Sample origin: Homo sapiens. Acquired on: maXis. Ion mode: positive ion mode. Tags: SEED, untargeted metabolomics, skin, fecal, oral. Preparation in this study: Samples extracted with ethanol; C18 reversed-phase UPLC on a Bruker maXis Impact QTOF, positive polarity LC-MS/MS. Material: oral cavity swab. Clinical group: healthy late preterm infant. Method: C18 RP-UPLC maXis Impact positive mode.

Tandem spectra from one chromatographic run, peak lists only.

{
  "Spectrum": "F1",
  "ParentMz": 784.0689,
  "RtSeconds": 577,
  "peaks": [[99.082,25],[117.092,86],[157.104,33],[157.122,34],[175.134,64],[184.074,77],[186.125,40],[233.176,42],[389.253,67],[447.295,85],[505.339,100],[506.343,26],[563.380,75],[564.383,25],[621.422,69],[622.426,28],[679.465,55],[737.508,45]]
}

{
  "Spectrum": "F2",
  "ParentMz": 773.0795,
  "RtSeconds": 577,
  "peaks": [[99.082,26],[108.087,21],[115.076,45],[117.092,100],[157.106,25],[157.122,38],[175.134,82],[186.125,30],[233.174,42],[313.200,28],[331.209,26],[389.253,85],[447.296,88],[505.338,83],[563.379,61],[621.422,66],[679.467,55],[737.507,51]]
}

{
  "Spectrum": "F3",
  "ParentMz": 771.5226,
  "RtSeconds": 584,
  "peaks": [[99.081,3],[115.076,6],[117.092,8],[175.135,4],[184.075,3],[233.176,3],[387.236,3],[389.253,5],[445.280,3],[447.296,6],[475.288,3],[503.322,3],[505.335,5],[563.380,4],[621.422,4],[679.464,4],[737.502,4],[771.523,100]]
}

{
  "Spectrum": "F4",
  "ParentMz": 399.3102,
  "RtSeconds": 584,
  "peaks": [[115.964,18],[116.973,9],[117.959,8],[133.974,11],[149.986,5],[247.930,6],[396.461,5],[399.310,100]]
}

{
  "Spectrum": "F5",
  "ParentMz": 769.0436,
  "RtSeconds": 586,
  "peaks": [[87.045,100],[99.081,59],[115.077,80],[117.092,87],[157.122,44],[175.131,91],[184.073,42],[200.122,85],[337.103,64],[389.259,34],[417.252,51],[447.296,33],[475.292,56],[505.341,54],[533.331,54],[679.465,61],[737.509,46],[748.522,33]]
}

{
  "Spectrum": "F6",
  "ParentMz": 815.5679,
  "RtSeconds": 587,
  "peaks": [[117.092,4],[157.103,2],[157.123,2],[175.134,3],[186.125,3],[233.176,2],[331.210,2],[389.253,4],[447.296,5],[505.336,5],[563.381,4],[621.421,4],[679.465,4],[680.468,2],[737.506,3],[738.509,2],[795.549,2],[815.568,100]]
}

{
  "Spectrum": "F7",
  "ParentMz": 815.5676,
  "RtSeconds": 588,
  "peaks": [[117.091,4],[157.104,2],[157.123,2],[175.133,4],[186.125,3],[233.177,2],[244.167,2],[331.211,2],[389.254,4],[447.295,5],[505.338,5],[563.382,5],[621.424,4],[679.464,3],[680.467,1],[737.507,3],[795.551,2],[815.568,100]]
}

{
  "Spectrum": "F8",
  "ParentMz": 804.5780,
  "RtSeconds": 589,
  "peaks": [[99.082,33],[115.076,46],[117.092,100],[157.105,31],[157.123,45],[175.134,86],[186.126,34],[233.176,55],[389.252,75],[447.296,91],[448.298,27],[505.338,76],[563.380,75],[621.425,66],[622.425,26],[679.465,50],[737.508,43],[795.551,32]]
}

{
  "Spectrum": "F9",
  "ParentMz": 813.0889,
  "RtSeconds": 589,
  "peaks": [[117.092,61],[157.106,41],[157.122,49],[175.133,66],[186.125,54],[215.147,27],[233.176,54],[313.200,28],[389.254,66],[447.295,100],[448.301,28],[505.339,94],[563.382,83],[621.423,86],[622.430,31],[679.467,86],[737.507,60],[795.549,48]]
}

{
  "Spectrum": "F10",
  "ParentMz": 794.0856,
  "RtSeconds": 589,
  "peaks": [[87.046,36],[99.081,26],[108.087,77],[115.076,46],[117.092,100],[118.094,8],[137.107,30],[157.124,50],[166.129,17],[173.118,9],[175.134,83],[176.138,9],[233.176,34],[234.180,8],[309.230,9],[337.108,8],[367.273,13],[425.310,11]]
}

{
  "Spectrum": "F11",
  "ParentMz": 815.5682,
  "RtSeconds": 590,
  "peaks": [[117.092,4],[157.105,2],[157.122,1],[175.133,3],[186.124,3],[233.176,2],[389.252,4],[447.294,6],[505.336,5],[563.382,4],[564.384,1],[621.423,4],[622.426,2],[679.463,4],[680.471,2],[737.507,3],[795.550,2],[815.568,100]]
}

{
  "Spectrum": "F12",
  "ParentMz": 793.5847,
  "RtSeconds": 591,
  "peaks": [[87.045,26],[99.082,21],[101.097,7],[108.087,71],[115.076,42],[117.092,100],[118.096,7],[137.107,23],[157.123,38],[166.129,16],[173.118,7],[175.132,60],[233.177,35],[291.219,10],[309.228,8],[337.106,7],[367.271,10],[425.317,11]]
}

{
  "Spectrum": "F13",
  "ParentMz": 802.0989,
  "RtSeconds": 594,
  "peaks": [[115.076,18],[117.091,30],[157.105,12],[157.122,12],[175.133,17],[186.124,8],[233.174,12],[389.252,20],[447.294,23],[503.320,9],[505.337,20],[506.342,8],[563.380,24],[621.423,19],[679.465,13],[737.507,12],[795.548,10],[800.544,100]]
}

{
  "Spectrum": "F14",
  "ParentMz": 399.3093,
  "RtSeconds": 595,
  "peaks": [[115.965,11],[116.973,11],[117.960,5],[118.967,5],[133.976,14],[177.981,4],[399.311,100]]
}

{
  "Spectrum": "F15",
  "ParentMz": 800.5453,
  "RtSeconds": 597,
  "peaks": [[87.045,6],[115.076,6],[117.092,9],[157.105,3],[157.124,5],[175.135,8],[186.126,4],[389.253,6],[417.249,4],[447.294,7],[505.334,6],[563.382,5],[619.401,3],[621.428,6],[679.462,5],[737.512,4],[795.556,4],[800.545,100]]
}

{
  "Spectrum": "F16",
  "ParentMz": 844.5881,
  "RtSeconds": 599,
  "peaks": [[117.092,5],[157.122,3],[175.135,5],[186.124,3],[244.168,2],[331.214,2],[337.110,2],[389.256,4],[447.295,6],[505.338,6],[563.377,5],[564.387,2],[621.423,7],[622.424,3],[679.461,6],[737.509,3],[795.555,2],[844.589,100]]
}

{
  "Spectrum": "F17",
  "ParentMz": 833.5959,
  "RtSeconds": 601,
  "peaks": [[99.081,32],[115.076,68],[117.092,100],[157.106,41],[157.122,45],[175.133,78],[186.125,34],[233.175,62],[313.199,23],[331.210,31],[389.252,62],[447.294,84],[505.336,62],[563.379,58],[621.419,52],[679.462,46],[737.503,49],[795.547,31]]
}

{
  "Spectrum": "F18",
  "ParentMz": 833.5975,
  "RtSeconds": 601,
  "peaks": [[99.082,27],[115.075,36],[117.092,100],[157.105,38],[157.123,33],[175.134,82],[186.125,35],[233.176,48],[389.251,70],[447.295,62],[505.337,68],[563.378,52],[564.382,19],[621.422,47],[679.465,45],[680.468,21],[737.505,50],[795.546,30]]
}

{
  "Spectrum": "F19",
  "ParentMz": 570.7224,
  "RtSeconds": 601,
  "peaks": [[115.076,3],[155.077,3],[174.072,10],[175.070,4],[203.094,5],[204.092,4],[232.115,6],[233.112,3],[247.048,4],[249.060,5],[337.103,3],[365.145,5],[423.193,3],[438.290,3],[447.296,5],[505.340,4],[563.383,6],[570.722,100]]
}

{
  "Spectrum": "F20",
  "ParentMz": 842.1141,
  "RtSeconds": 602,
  "peaks": [[99.082,36],[115.075,42],[117.091,100],[157.105,54],[157.123,52],[175.134,65],[186.125,74],[215.146,36],[233.173,59],[244.167,31],[389.253,62],[447.294,87],[505.337,94],[563.381,76],[621.424,66],[679.464,72],[737.507,50],[795.551,32]]
}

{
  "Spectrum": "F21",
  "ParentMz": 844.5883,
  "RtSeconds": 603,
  "peaks": [[115.076,2],[117.092,4],[157.104,3],[157.123,3],[175.134,4],[186.124,4],[233.175,3],[389.254,4],[447.295,5],[505.338,5],[563.381,6],[621.424,5],[679.465,5],[680.467,2],[737.507,4],[738.508,2],[795.549,3],[844.588,100]]
}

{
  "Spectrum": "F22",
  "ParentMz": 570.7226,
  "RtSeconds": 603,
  "peaks": [[117.091,4],[155.079,3],[174.072,8],[175.070,5],[203.093,7],[209.030,3],[232.114,6],[233.112,3],[247.047,3],[249.063,7],[365.147,5],[389.253,5],[447.297,4],[505.343,5],[539.274,3],[563.381,3],[564.376,3],[570.721,100]]
}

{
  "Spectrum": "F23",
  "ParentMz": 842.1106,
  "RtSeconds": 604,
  "peaks": [[115.076,45],[117.091,83],[157.105,39],[157.123,37],[175.133,86],[186.125,56],[215.146,30],[233.176,49],[331.207,31],[389.251,60],[447.294,90],[505.336,86],[506.338,32],[563.378,100],[621.419,86],[679.464,82],[737.511,73],[795.550,43]]
}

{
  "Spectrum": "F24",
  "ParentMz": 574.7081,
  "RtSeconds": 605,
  "peaks": [[174.072,17],[175.068,15],[203.094,12],[209.031,20],[232.114,13],[247.044,14],[249.063,28],[261.110,12],[307.104,14],[337.106,36],[365.144,25],[423.183,12],[505.341,11],[563.378,23],[571.053,18],[571.389,100],[571.724,49],[572.056,13]]
}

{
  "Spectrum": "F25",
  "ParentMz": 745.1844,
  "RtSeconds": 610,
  "peaks": [[117.092,9],[157.104,5],[157.123,6],[186.125,6],[371.245,5],[389.251,7],[409.273,11],[409.770,5],[438.295,11],[467.310,6],[496.337,7],[505.334,6],[525.352,10],[554.374,8],[563.384,7],[679.462,9],[737.504,8],[745.185,100]]
}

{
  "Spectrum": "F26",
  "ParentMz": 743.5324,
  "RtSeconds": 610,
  "peaks": [[87.046,33],[117.092,65],[157.104,43],[175.133,39],[233.176,36],[337.104,46],[371.238,38],[409.272,71],[438.291,61],[447.300,43],[467.312,100],[496.335,70],[505.338,39],[525.351,51],[554.379,51],[563.375,63],[679.467,64],[737.510,53]]
}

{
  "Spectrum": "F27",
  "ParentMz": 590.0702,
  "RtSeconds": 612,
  "peaks": [[117.093,4],[155.080,2],[174.072,4],[203.092,4],[232.113,3],[249.060,3],[261.138,2],[365.142,3],[389.256,4],[438.785,2],[447.290,5],[467.318,3],[505.336,4],[539.278,3],[563.379,4],[587.552,3],[588.555,3],[590.070,100]]
}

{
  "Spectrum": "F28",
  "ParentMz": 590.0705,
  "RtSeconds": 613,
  "peaks": [[117.092,3],[155.080,3],[174.075,5],[175.070,2],[203.093,6],[209.030,3],[232.115,6],[233.111,2],[247.047,3],[249.062,4],[365.144,2],[389.254,3],[409.272,3],[447.291,4],[496.332,3],[505.335,5],[563.388,4],[590.069,100]]
}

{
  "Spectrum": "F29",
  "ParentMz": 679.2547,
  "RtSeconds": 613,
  "peaks": [[337.106,48],[338.111,10],[365.137,100],[366.142,22]]
}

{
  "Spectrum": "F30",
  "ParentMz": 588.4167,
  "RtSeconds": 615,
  "peaks": [[117.092,64],[155.081,67],[174.072,100],[175.069,39],[203.093,69],[232.114,74],[247.048,35],[249.063,50],[251.062,35],[261.135,56],[331.209,37],[389.252,89],[438.292,51],[445.278,37],[447.295,86],[505.337,72],[558.017,80],[563.381,76]]
}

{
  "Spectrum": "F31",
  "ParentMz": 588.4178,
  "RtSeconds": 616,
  "peaks": [[117.092,55],[174.072,100],[203.092,59],[232.113,85],[249.064,68],[313.201,34],[331.209,29],[365.142,32],[380.249,45],[389.253,69],[409.271,32],[438.290,40],[447.290,92],[467.314,32],[505.336,64],[539.277,34],[558.017,89],[563.378,59]]
}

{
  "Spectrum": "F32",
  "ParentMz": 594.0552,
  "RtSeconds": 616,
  "peaks": [[174.073,13],[175.072,7],[203.092,11],[209.032,12],[211.028,7],[249.063,15],[251.057,8],[307.107,11],[365.147,7],[423.192,8],[447.299,6],[505.335,10],[563.381,9],[590.072,8],[590.404,32],[590.740,100],[591.074,55],[591.407,17]]
}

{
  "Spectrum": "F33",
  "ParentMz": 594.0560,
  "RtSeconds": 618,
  "peaks": [[174.072,18],[175.071,7],[203.093,9],[209.034,11],[232.115,9],[247.047,12],[249.063,19],[251.055,7],[305.091,6],[307.099,8],[365.147,8],[481.231,7],[505.338,13],[563.377,12],[590.405,36],[590.737,100],[591.074,53],[591.405,15]]
}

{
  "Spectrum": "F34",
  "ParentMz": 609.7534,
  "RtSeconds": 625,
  "peaks": [[117.091,3],[155.080,3],[174.072,2],[175.133,3],[232.112,2],[249.061,2],[307.107,2],[365.146,2],[380.248,2],[389.250,6],[409.273,2],[438.291,3],[447.294,6],[467.309,3],[496.335,3],[505.336,4],[563.378,4],[609.752,100]]
}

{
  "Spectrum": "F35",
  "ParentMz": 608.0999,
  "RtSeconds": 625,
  "peaks": [[99.082,52],[117.091,78],[174.071,85],[175.136,41],[203.093,48],[232.114,47],[249.061,60],[261.134,47],[313.202,52],[331.210,59],[380.249,40],[389.252,100],[409.271,68],[438.290,62],[447.298,93],[467.314,50],[505.338,88],[563.381,85]]
}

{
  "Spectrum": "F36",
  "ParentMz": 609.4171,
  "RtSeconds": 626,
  "peaks": [[117.091,3],[174.071,4],[203.093,4],[232.116,3],[247.046,2],[249.062,3],[313.202,3],[351.220,2],[371.240,2],[380.245,3],[389.250,4],[409.272,3],[438.293,2],[447.294,5],[467.314,2],[505.339,5],[563.376,4],[609.417,100]]
}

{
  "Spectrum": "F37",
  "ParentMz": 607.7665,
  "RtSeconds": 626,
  "peaks": [[115.075,32],[117.091,43],[174.071,29],[175.134,26],[186.125,28],[203.093,46],[232.114,59],[331.211,30],[380.251,32],[389.251,88],[409.270,43],[429.285,29],[447.294,100],[467.316,32],[496.332,37],[505.338,85],[525.353,32],[563.382,66]]
}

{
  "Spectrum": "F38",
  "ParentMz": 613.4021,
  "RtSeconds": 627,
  "peaks": [[174.072,10],[203.094,8],[209.030,6],[232.116,7],[247.048,6],[249.063,8],[261.136,5],[307.107,10],[365.145,7],[423.191,7],[505.340,7],[563.383,7],[597.319,5],[609.752,50],[610.086,100],[610.420,68],[610.755,23],[611.087,7]]
}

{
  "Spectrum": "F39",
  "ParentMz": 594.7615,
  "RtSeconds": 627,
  "peaks": [[87.046,52],[99.082,29],[108.087,100],[115.076,41],[117.092,70],[137.107,41],[157.124,38],[166.129,33],[175.134,58],[233.175,33],[255.157,14],[273.168,14],[313.199,15],[389.252,33],[447.296,64],[505.335,30],[506.344,15],[563.380,28]]
}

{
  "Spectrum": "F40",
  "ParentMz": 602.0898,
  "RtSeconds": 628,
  "peaks": [[117.092,52],[175.135,44],[186.123,35],[313.199,36],[331.212,41],[371.241,32],[380.248,61],[389.252,93],[409.270,56],[409.770,35],[438.289,51],[438.792,38],[447.295,100],[467.309,55],[467.812,35],[496.332,36],[505.336,66],[563.379,46]]
}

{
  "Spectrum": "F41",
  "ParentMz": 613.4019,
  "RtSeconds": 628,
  "peaks": [[174.073,10],[175.071,4],[203.094,7],[209.031,6],[232.114,7],[247.048,5],[249.063,7],[307.104,6],[365.150,5],[423.188,5],[447.298,5],[505.335,6],[539.274,5],[609.752,40],[610.086,100],[610.420,57],[610.757,15],[611.091,7]]
}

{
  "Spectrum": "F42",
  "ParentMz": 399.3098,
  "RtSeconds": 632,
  "peaks": [[115.965,14],[116.972,5],[117.961,6],[133.977,10],[135.969,4],[397.289,6],[399.310,100]]
}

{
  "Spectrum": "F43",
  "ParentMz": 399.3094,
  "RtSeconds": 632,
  "peaks": [[115.965,11],[116.971,4],[117.961,7],[133.975,4],[373.960,3],[399.309,100]]
}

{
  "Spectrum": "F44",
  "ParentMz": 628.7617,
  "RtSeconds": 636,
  "peaks": [[115.076,5],[117.090,4],[174.073,5],[203.094,4],[232.114,3],[233.173,3],[380.246,4],[389.252,5],[409.266,4],[438.292,4],[445.279,3],[447.295,10],[467.311,3],[496.328,4],[505.337,7],[563.377,6],[621.420,7],[628.764,100]]
}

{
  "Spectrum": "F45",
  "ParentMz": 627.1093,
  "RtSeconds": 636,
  "peaks": [[117.092,6],[232.116,4],[389.250,8],[438.291,4],[447.294,5],[467.317,5],[505.340,7],[541.014,4],[542.012,9],[560.027,4],[563.381,6],[621.424,5],[623.037,8],[624.037,100],[625.038,15]]
}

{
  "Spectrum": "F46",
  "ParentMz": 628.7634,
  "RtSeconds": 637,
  "peaks": [[115.075,3],[117.092,4],[174.072,3],[203.091,4],[232.113,3],[313.205,4],[331.211,3],[380.247,4],[389.251,6],[409.271,4],[438.291,3],[447.293,9],[467.309,5],[503.320,3],[505.337,6],[563.379,6],[621.422,7],[628.764,100]]
}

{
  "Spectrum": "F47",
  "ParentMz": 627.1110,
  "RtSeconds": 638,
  "peaks": [[117.090,7],[175.133,6],[203.091,5],[380.250,6],[389.251,6],[409.267,5],[438.290,8],[447.294,12],[467.312,6],[496.330,8],[505.339,9],[542.009,9],[560.024,5],[563.380,7],[621.417,8],[623.035,10],[624.036,100],[625.041,13]]
}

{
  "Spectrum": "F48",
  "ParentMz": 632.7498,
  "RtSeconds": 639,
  "peaks": [[174.072,10],[175.070,5],[203.093,6],[209.032,6],[247.048,6],[249.063,10],[261.135,5],[307.103,6],[365.147,7],[423.187,5],[505.338,6],[563.378,6],[621.424,8],[628.770,6],[629.099,60],[629.433,100],[629.768,61],[630.100,19]]
}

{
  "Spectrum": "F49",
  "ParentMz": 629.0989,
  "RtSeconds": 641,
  "peaks": [[117.092,4],[174.072,3],[203.096,3],[232.114,3],[249.064,3],[380.247,4],[389.250,5],[409.269,5],[438.290,4],[438.790,3],[447.294,8],[448.295,3],[496.332,3],[505.335,7],[525.353,3],[563.379,6],[621.421,8],[629.099,100]]
}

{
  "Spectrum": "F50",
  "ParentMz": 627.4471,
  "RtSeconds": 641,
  "peaks": [[117.092,29],[175.132,22],[203.093,19],[232.115,14],[380.247,18],[389.252,35],[409.267,18],[409.774,18],[438.291,25],[447.294,45],[467.310,21],[496.333,18],[505.337,38],[563.377,36],[621.418,32],[622.426,14],[624.037,100],[625.038,20]]
}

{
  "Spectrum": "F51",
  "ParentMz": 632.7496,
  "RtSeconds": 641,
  "peaks": [[174.072,9],[203.093,6],[209.032,4],[232.114,6],[247.047,4],[249.064,8],[307.106,7],[365.146,5],[447.298,4],[539.274,4],[563.379,5],[621.423,7],[628.765,4],[629.098,52],[629.433,100],[629.766,55],[630.101,19]]
}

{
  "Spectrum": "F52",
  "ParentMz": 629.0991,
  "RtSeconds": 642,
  "peaks": [[117.092,4],[174.072,3],[175.133,3],[203.092,2],[331.209,3],[351.227,2],[380.247,5],[389.251,6],[409.269,4],[438.291,4],[438.792,2],[447.294,8],[467.308,4],[467.815,2],[505.338,6],[563.379,6],[621.421,7],[629.098,100]]
}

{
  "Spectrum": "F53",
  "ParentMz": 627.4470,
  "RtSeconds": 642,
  "peaks": [[117.092,35],[175.133,24],[232.115,21],[380.247,34],[389.252,56],[409.268,41],[409.768,19],[438.290,38],[447.294,58],[467.312,26],[467.814,19],[496.334,26],[505.339,44],[563.378,42],[621.420,43],[622.424,21],[624.038,100],[625.038,20]]
}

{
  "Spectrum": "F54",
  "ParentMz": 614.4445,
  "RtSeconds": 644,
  "peaks": [[79.065,17],[87.046,59],[99.082,57],[108.087,100],[115.076,55],[117.091,87],[137.108,50],[157.122,62],[166.129,39],[175.133,75],[195.151,16],[233.173,36],[331.209,27],[389.253,60],[429.282,15],[447.294,54],[505.336,46],[563.379,40]]
}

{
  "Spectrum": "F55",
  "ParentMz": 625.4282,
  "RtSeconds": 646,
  "peaks": [[477.991,4],[540.008,11],[622.032,100],[623.035,24]]
}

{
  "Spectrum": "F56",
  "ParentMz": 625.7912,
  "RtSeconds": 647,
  "peaks": [[540.007,11],[541.010,8],[622.031,60],[623.034,100],[624.036,17]]
}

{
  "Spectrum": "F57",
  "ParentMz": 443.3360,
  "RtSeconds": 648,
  "peaks": [[179.068,14],[259.035,24],[315.097,10],[333.108,17],[389.175,24],[441.318,4],[443.335,100]]
}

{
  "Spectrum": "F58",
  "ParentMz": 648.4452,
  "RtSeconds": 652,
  "peaks": [[117.091,7],[174.074,3],[337.106,35],[338.107,4],[351.227,4],[371.246,4],[380.246,3],[389.251,7],[409.270,7],[438.290,6],[447.294,8],[467.311,5],[496.336,4],[505.337,8],[563.379,6],[564.383,4],[621.423,8],[648.446,100]]
}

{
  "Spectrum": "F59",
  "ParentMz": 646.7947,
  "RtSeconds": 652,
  "peaks": [[115.076,26],[117.091,47],[175.134,40],[203.092,27],[232.115,25],[233.175,26],[337.107,100],[380.249,34],[389.253,50],[409.268,42],[438.292,36],[447.294,77],[467.310,31],[496.332,34],[505.336,45],[525.356,31],[563.381,44],[621.417,49]]
}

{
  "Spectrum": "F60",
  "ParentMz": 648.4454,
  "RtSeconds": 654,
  "peaks": [[117.092,5],[174.072,3],[175.134,3],[203.092,3],[313.201,3],[337.105,12],[380.246,3],[389.252,6],[409.268,6],[438.288,6],[447.295,10],[467.311,5],[496.333,4],[505.336,6],[563.378,7],[621.418,6],[622.424,3],[648.447,100]]
}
